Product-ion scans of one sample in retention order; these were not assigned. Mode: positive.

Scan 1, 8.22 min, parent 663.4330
663.4329:100 117.0962:5 175.1379:3 491.2838:2 549.3287:2 103.0443:2 433.2436:2 447.2999:2 233.1799:2 375.2031:2 607.3638:2 389.2534:1 157.1094:1 186.1275:1 331.2102:1 634.9331:1 661.4595:1 608.3712:1 115.0789:1 87.0509:1 161.0855:1 255.1617:1

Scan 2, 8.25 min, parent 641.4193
641.4185:100 117.0953:6 175.1385:5 612.9193:4 389.2188:4 612.4141:4 447.2597:3 331.2151:3 505.2986:2 505.3304:2 233.1777:2 186.1295:2 313.2000:2 621.3787:2 613.4178:2 563.3377:1 117.0610:1 291.2219:1 157.1061:1 157.1282:1 175.1044:1 563.3746:1

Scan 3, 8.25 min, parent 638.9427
175.1370:100 612.4183:92 612.9195:78 117.0951:66 313.2043:43 505.2949:40 157.1272:38 447.2614:35 117.0587:33 157.1094:33 505.3330:32 563.3472:29 635.4317:28 636.0746:25 581.3855:25 234.1843:24 487.3239:23 331.1812:22 621.3858:22 637.3811:22 186.1260:22 389.2551:21

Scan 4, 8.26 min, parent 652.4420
117.0970:100 649.4013:60 175.1374:55 650.0803:46 607.3710:44 650.4150:41 491.2849:38 648.9152:35 99.0862:33 103.0429:31 233.1796:28 596.4036:28 115.0794:23 608.3613:23 593.3904:21 447.2907:21 131.0770:20 550.3381:20 549.3279:20 375.2017:19 389.2568:18 650.7535:18

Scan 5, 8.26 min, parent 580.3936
447.2945:100 389.2580:86 175.1373:76 157.1091:70 481.2664:61 313.1991:56 117.0965:50 397.2329:50 578.3325:44 115.0788:42 233.1791:42 545.3660:39 505.3324:36 513.3141:35

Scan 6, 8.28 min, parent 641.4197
641.4199:100 612.4169:5 117.0963:3 612.9161:3 175.1379:3 621.3846:2 505.3004:2 389.2182:2 447.2622:2 563.3434:2 389.2464:2 613.4191:2 331.2108:2 371.2469:1 505.3394:1 313.2012:1 117.0589:1 233.1776:1 564.3463:1 157.1274:1 186.1311:1 99.0879:1

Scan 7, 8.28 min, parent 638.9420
117.0964:100 612.4138:96 175.1375:94 447.2591:75 612.9175:65 563.3335:52 117.0608:52 505.2994:50 621.3795:43 389.2191:43 255.1576:41 447.2919:41 635.4109:36 313.2033:35 389.2520:34 186.1297:32 157.1087:31 635.7360:29 635.9352:25 636.0621:24 157.1273:23 613.4158:23

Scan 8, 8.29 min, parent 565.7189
389.2537:100 117.0978:78 563.3744:69 313.1987:65 553.3159:57 505.3316:55 447.2974:52 520.3228:46 175.1371:41 437.2404:41 495.2771:39 157.1283:36 448.3032:33 520.8279:31 331.2170:30 491.7951:29 177.1194:28 487.3212:28

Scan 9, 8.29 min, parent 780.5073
780.5051:100 175.1368:7 117.0961:6 389.2541:5 447.2961:4 233.1777:3 725.4347:3 99.0861:2 157.1103:2 493.2638:2 115.0809:2 551.3111:2 180.0936:2 609.3508:2 186.1291:2 667.3838:2 752.0057:2 103.0453:2 377.1750:2 313.1989:2 87.0496:2 331.2091:2

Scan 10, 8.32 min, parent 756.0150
175.1392:100 117.0968:99 233.1783:55 752.5125:48 157.1282:44 158.0782:41 186.1288:39 103.0433:36 753.0091:35 87.0500:35 739.4513:33 711.9626:32 99.0856:32 623.3605:32 157.1091:31 565.3249:27 681.4080:27 449.2347:26 507.2778:25 313.1981:25 391.1907:24 740.4517:24

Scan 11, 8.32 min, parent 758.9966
758.9937:100 117.0964:8 175.1376:6 389.2519:4 115.0808:3 739.4459:3 233.1796:3 157.1261:3 447.2946:3 186.1276:3 157.1109:3 449.2405:3 99.0861:2 391.1945:2 565.3211:2 507.2827:2 623.3755:2 333.1521:2 313.2010:2 133.0925:2 681.4099:2 103.0453:2

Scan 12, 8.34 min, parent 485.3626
485.3631:100 483.3836:10

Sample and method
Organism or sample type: Mus musculus
Mass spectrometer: impact
Preparation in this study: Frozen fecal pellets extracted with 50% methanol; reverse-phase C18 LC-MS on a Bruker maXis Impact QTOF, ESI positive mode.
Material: feces
Time: day 49 post-infection
Treatment: Trypanosoma cruzi infection (CL+Luc)
Latitude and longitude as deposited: 32.84 N, 117.26 W
Infection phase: post
Health: Chagas disease (infected)
Extract: 50% methanol
Method: LC-MS C18 positive ESI, maXis Impact
MassIVE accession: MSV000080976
